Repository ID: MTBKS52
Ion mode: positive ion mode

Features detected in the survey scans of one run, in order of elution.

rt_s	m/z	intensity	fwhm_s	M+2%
938	408.349	2.1e1	11	-
938	585.505	1.9e1	7	-
938	449.364	1.3e1	3	-
939	546.500	6.4e1	12	-
939	628.580	5.9e1	9	-
939	494.476	4.9e1	4	-
939	625.637	3.9e1	6	-
939	513.526	2.5e1	5	-
939	103.958	2.2e1	21	-
939	488.424	1.4e1	5	-
939	469.450	1.4e1	6	-
939	593.579	5.7e1	16	-
939	637.633	4.8e1	9	-
939	678.687	4.4e1	2	-
940	662.649	6.8e1	3	-
940	182.965	5.9e1	16	-
940	614.563	5.8e1	4	-
940	498.496	5.4e1	8	-
940	601.548	3.4e1	6	-
940	450.391	2.0e1	7	-
940	569.579	5.8e1	14	-
940	158.962	2.9e1	6	-
940	456.450	2.6e1	4	-
940	490.441	2.2e1	8	-
940	117.960	1.5e1	9	-
941	512.517	7.1e1	8	-
941	666.659	4.6e1	5	-
941	665.652	3.9e1	7	-
941	527.522	3.6e1	5	-
941	611.629	3.6e1	8	-
941	682.629	3.1e1	6	-
941	659.616	3.1e1	4	-
941	478.442	2.6e1	6	-
941	705.695	2.6e1	6	-
941	452.413	2.0e1	8	-
941	625.645	4.0e1	5	-
941	561.523	3.5e1	4	-
941	521.480	2.6e1	4	-
941	115.963	2.6e1	12	-
941	732.739	2.2e1	3	-
941	713.684	1.7e1	6	-
942	551.537	6.4e1	36	-
942	145.958	4.7e1	10	-
942	542.559	4.5e1	7	-
942	157.081	3.1e1	5	-
942	514.532	3.1e1	3	-
942	101.008	2.3e1	14	-
942	744.724	1.8e1	8	-
942	581.573	5.7e1	3	-
942	226.954	5.4e1	7	-
942	484.487	4.8e1	7	-
942	619.592	4.6e1	4	-
942	597.617	3.4e1	6	-
942	101.506	2.2e1	12	-
942	443.327	1.7e1	6	-
942	447.246	1.5e1	4	-
942	100.958	1.5e1	5	-
942	772.727	1.4e1	3	-
942	491.436	1.2e1	9	-
943	520.483	7.3e1	25	-
943	563.532	5.4e1	11	-
943	558.504	5.4e1	9	-
943	644.604	5.3e1	3	-
943	549.516	5.0e1	12	-
943	683.632	2.4e1	8	-
943	699.646	2.0e1	6	-
943	493.452	2.0e1	3	-
943	481.445	1.8e1	5	-
943	362.920	1.3e1	3	-
943	442.430	1.2e1	3	-
943	541.549	5.2e1	17	-
943	612.537	4.2e1	4	-
943	706.711	3.3e1	8	-
943	684.629	3.1e1	12	-
944	603.558	4.9e1	24	-
944	506.475	3.7e1	3	-
944	716.707	2.7e1	11	-
944	639.669	2.6e1	3	-
944	674.650	5.8e1	19	-
944	666.688	4.4e1	4	-
944	670.624	4.2e1	14	-
944	700.662	3.4e1	3	-
944	142.989	3.2e1	4	-
944	559.512	2.3e1	4	-
944	758.741	1.7e1	4	-
944	502.440	1.5e1	7	-
945	678.686	5.6e1	4	-
945	633.610	5.4e1	11	-
945	617.575	5.0e1	15	-
945	631.591	4.6e1	9	-
945	518.461	3.7e1	5	-
945	643.588	3.4e1	12	-
945	147.938	1.7e1	4	-
945	101.969	1.2e1	3	-
945	551.530	5.9e1	5	-
945	556.576	4.9e1	4	-
945	535.498	4.0e1	3	-
945	689.665	3.0e1	5	-
945	679.670	2.6e1	5	-
945	507.468	2.2e1	6	-
946	600.541	6.8e1	9	-
946	642.593	6.0e1	5	-
946	617.586	4.9e1	16	-
946	583.591	4.8e1	6	-
946	649.647	4.6e1	8	-
946	558.499	4.2e1	16	-
946	702.687	3.9e1	5	-
946	645.616	3.8e1	5	-
946	612.642	3.1e1	8	-
946	691.683	3.0e1	6	-
946	665.665	2.9e1	4	-
946	696.656	2.8e1	6	-
946	657.610	2.7e1	5	-
946	115.968	2.5e1	8	-
946	478.440	2.3e1	13	-
946	456.461	2.1e1	10	-
946	627.553	2.1e1	5	-
946	454.434	1.8e1	4	-
946	635.626	5.2e1	9	-
946	688.672	4.2e1	3	-
946	745.718	1.4e1	3	-
947	660.635	6.8e1	31	-
947	577.551	5.6e1	9	-
947	480.450	4.8e1	4	-
947	732.722	2.9e1	5	-
947	740.709	2.6e1	8	-
947	515.343	1.8e1	6	-
947	557.586	1.6e1	3	-
947	512.518	7.3e1	10	-
947	662.648	6.9e1	6	-
947	597.605	3.9e1	2	-
947	528.549	3.8e1	4	-
947	712.675	2.7e1	10	-
948	649.633	5.5e1	9	-
948	690.679	5.3e1	17	-
948	555.572	5.0e1	8	-
948	525.511	4.0e1	4	-
948	742.730	2.6e1	15	-
948	136.023	2.0e1	14	-
948	100.966	1.1e1	5	-
948	664.669	6.8e1	22	-
948	609.613	6.1e1	8	-
948	619.596	5.8e1	4	-
948	687.652	3.0e1	6	-
948	531.473	1.7e1	3	-
948	397.203	1.5e1	4	-
949	611.606	4.3e1	6	-
949	706.721	3.7e1	6	-
949	157.085	3.5e1	15	-
949	470.464	2.9e1	12	-
949	728.682	2.5e1	5	-
949	557.475	1.6e1	4	-
949	138.974	1.4e1	5	-
949	252.879	1.1e1	4	-
949	600.553	5.9e1	5	-
949	674.645	5.3e1	5	-
949	527.545	3.4e1	4	-
949	720.737	3.0e1	6	-
949	701.682	2.5e1	4	-
949	755.694	1.2e1	4	-
949	491.434	1.0e1	6	-
950	560.511	7.2e1	4	-
950	605.574	5.9e1	4	-
950	438.408	1.4e1	2	-
950	355.275	1.3e1	4	-
950	597.617	4.7e1	2	-
950	629.589	3.7e1	4	-
950	696.634	2.3e1	6	-
950	754.737	1.7e1	5	-
950	110.020	1.4e1	9	-
950	557.601	1.2e1	4	-
951	496.482	6.6e1	12	-
951	638.658	6.6e1	4	-
951	498.499	6.4e1	9	-
951	565.554	6.2e1	4	-
951	621.609	5.9e1	18	-
951	617.576	4.9e1	6	-
951	612.536	4.1e1	5	-
951	673.652	3.3e1	11	-
951	384.340	2.5e1	3	-
951	265.959	2.5e1	9	-
951	559.498	2.5e1	8	-
951	483.466	2.1e1	4	-
951	560.521	7.2e1	6	-
951	662.654	7.1e1	6	-
951	581.581	6.9e1	11	-
951	506.475	5.4e1	4	-
951	494.465	5.3e1	15	-
951	226.952	4.9e1	7	-
951	146.980	3.6e1	13	-
951	466.442	2.7e1	4	-
951	707.705	2.7e1	4	-
951	427.297	2.3e1	4	-
951	719.704	2.2e1	5	-
951	184.892	1.2e1	6	-
952	651.657	4.3e1	4	-
952	493.459	1.9e1	8	-
952	553.544	6.1e1	8	-
952	563.540	5.4e1	6	-
952	692.702	5.1e1	12	-
952	629.575	4.8e1	4	-
952	485.342	4.2e1	3	-
952	535.506	3.8e1	7	-
952	527.537	3.5e1	7	-
952	657.614	3.2e1	5	-
952	698.659	3.0e1	8	-
952	714.687	2.5e1	7	-
952	421.334	1.3e1	4	-
952	149.935	1.2e1	4	-
953	674.658	6.5e1	12	-
953	645.609	3.9e1	7	-
953	587.532	3.8e1	8	-
953	265.963	2.9e1	4	-
953	513.525	2.7e1	7	-
953	533.478	2.6e1	4	-
953	603.557	4.9e1	7	-
953	735.729	2.2e1	3	-
953	655.555	1.6e1	5	-
954	637.634	7.1e1	13	-
954	600.542	5.9e1	5	-
954	549.514	5.0e1	6	-
954	702.671	4.3e1	5	-
954	575.522	3.7e1	6	-
954	561.516	3.4e1	4	-
954	703.684	2.6e1	5	-
954	243.889	2.0e1	5	-
954	532.481	5.1e1	15	-
954	677.669	3.8e1	4	-
954	547.501	3.2e1	6	-
954	498.893	1.6e1	6	-
954	768.711	1.5e1	4	-
954	725.674	1.2e1	5	-
955	633.609	5.8e1	18	-
955	661.639	4.8e1	11	-
955	663.655	4.5e1	11	-
955	384.348	3.3e1	6	-
955	427.310	2.6e1	6	-
955	469.464	1.4e1	2	-
955	623.624	5.4e1	11	-
955	686.653	5.2e1	8	-
955	704.705	4.4e1	7	-
955	665.667	4.0e1	5	-
955	684.652	3.7e1	3	-
955	521.489	3.1e1	7	-
955	543.578	2.4e1	4	-
955	653.563	1.8e1	7	-
955	136.022	1.8e1	11	-
955	721.736	1.5e1	5	-
956	658.614	7.1e1	7	-
956	609.606	6.1e1	9	-
956	572.510	5.2e1	14	-
956	689.693	3.1e1	4	-
956	490.436	2.4e1	4	-
956	764.690	1.4e1	6	-
956	583.598	5.4e1	7	-
956	586.526	5.3e1	10	-
956	597.611	4.1e1	5	-
956	720.743	3.2e1	7	-
956	145.957	3.1e1	5	-
956	507.461	2.6e1	7	-
956	671.610	2.6e1	6	-
957	673.642	3.3e1	7	-
957	436.356	1.9e1	4	-
957	660.634	7.3e1	4	-
957	628.579	6.3e1	12	-
957	589.548	4.7e1	4	-
957	484.485	3.9e1	15	-
957	643.599	2.8e1	3	-
957	557.507	2.1e1	4	-
957	129.990	1.9e1	4	-
958	614.565	7.0e1	3	-
958	577.544	5.7e1	10	-
958	651.648	5.3e1	7	-
958	570.589	4.3e1	7	-
958	561.508	4.0e1	4	-
958	546.505	6.2e1	6	-
958	635.621	5.6e1	10	-
958	542.559	5.2e1	11	-
958	383.305	5.0e1	6	-
958	482.465	5.0e1	3	-
958	441.323	4.8e1	9	-
958	677.658	3.9e1	4	-
959	565.548	7.0e1	8	-
959	621.606	6.2e1	3	-
959	498.499	5.6e1	8	-
959	642.590	5.5e1	2	-
959	603.571	5.3e1	8	-
959	688.667	5.2e1	4	-
959	103.954	2.1e1	5	-
959	681.704	1.8e1	5	-
959	672.637	7.1e1	4	-
959	674.646	6.2e1	6	-
959	556.571	5.2e1	6	-
959	670.615	4.6e1	4	-
959	702.680	4.1e1	7	-
959	629.572	3.8e1	6	-
959	545.481	2.7e1	4	-
959	529.378	1.8e1	5	-
959	735.743	1.7e1	5	-
959	454.439	1.7e1	4	-
960	480.445	3.9e1	4	-
960	612.648	3.9e1	3	-
960	657.599	3.2e1	5	-
960	720.723	3.1e1	4	-
960	744.724	2.3e1	6	-
960	529.550	1.5e1	3	-
960	170.095	1.4e1	6	-
960	647.616	5.4e1	9	-
960	645.613	4.7e1	4	-
960	530.463	2.6e1	7	-
960	442.436	1.6e1	3	-
960	469.930	1.6e1	6	-
960	102.098	1.3e1	4	-
961	595.594	6.3e1	28	-
961	589.552	4.8e1	4	-
961	712.680	4.2e1	11	-
961	430.917	3.9e1	7	-
961	145.957	3.4e1	5	-
961	527.529	3.2e1	4	-
961	399.306	3.1e1	8	-
961	223.990	2.7e1	8	-
961	683.647	2.2e1	6	-
961	553.553	7.3e1	21	-
961	510.494	7.3e1	5	-
961	660.642	7.2e1	9	-
961	637.632	5.3e1	4	-
961	504.457	2.6e1	3	-
961	468.455	2.5e1	3	-
961	143.067	2.4e1	7	-
961	472.496	1.9e1	4	-
961	243.889	1.4e1	4	-
962	397.291	6.1e1	5	-
962	565.556	6.0e1	3	-
962	700.681	3.9e1	4	-
962	599.521	3.7e1	4	-
962	531.466	2.1e1	4	-
962	591.568	6.8e1	26	-
962	146.982	4.4e1	7	-
962	513.523	3.3e1	10	-
962	464.413	2.0e1	5	-
963	658.629	6.1e1	4	-
963	631.592	5.3e1	11	-
963	539.536	5.2e1	9	-
963	496.476	5.1e1	6	-
963	421.329	1.9e1	6	-
963	338.340	6.1e1	24	-
963	494.463	4.4e1	11	-
963	698.657	3.8e1	6	-
963	653.683	3.4e1	5	-
963	497.481	3.0e1	4	-
964	614.558	7.4e1	32	-
964	647.630	5.5e1	18	-
964	584.610	4.9e1	11	-
964	665.678	3.6e1	6	-
964	730.728	3.5e1	3	-
964	718.704	3.4e1	3	-
964	587.525	2.8e1	4	-
964	456.457	2.1e1	4	-
964	581.576	7.4e1	12	-
964	678.676	7.0e1	14	-
964	553.548	6.5e1	13	-
964	670.626	5.2e1	7	-
964	659.622	4.2e1	13	-
964	716.698	3.9e1	3	-
964	482.466	3.7e1	4	-
964	691.685	3.7e1	11	-
964	601.548	3.6e1	4	-
964	559.490	3.2e1	4	-
964	498.900	2.0e1	3	-
966	526.536	6.5e1	8	-
966	535.502	4.2e1	9	-
966	573.516	3.5e1	4	-
966	483.475	1.8e1	10	-
966	515.349	1.4e1	4	-
966	635.617	5.9e1	7	-
966	603.569	5.4e1	3	-
966	575.530	5.1e1	11	-
966	518.461	4.7e1	7	-
966	561.510	3.9e1	16	-
966	738.688	2.4e1	16	-
966	699.653	2.2e1	4	-
966	724.667	2.0e1	5	-
967	512.518	6.9e1	4	-
967	430.909	4.8e1	11	-
967	534.495	7.2e1	7	-
967	621.610	6.8e1	11	-
967	615.551	4.5e1	9	-
967	645.606	4.3e1	5	-
967	492.453	3.4e1	9	-
967	497.495	2.3e1	5	-
967	452.408	2.1e1	3	-
967	746.742	2.0e1	5	-
967	384.352	1.3e1	5	-
967	462.402	1.3e1	3	-
968	652.653	6.7e1	6	-
968	413.266	3.8e1	8	-
968	487.366	2.3e1	3	-
968	486.504	1.9e1	10	-
968	575.412	1.3e1	5	-
968	158.966	6.2e1	13	-
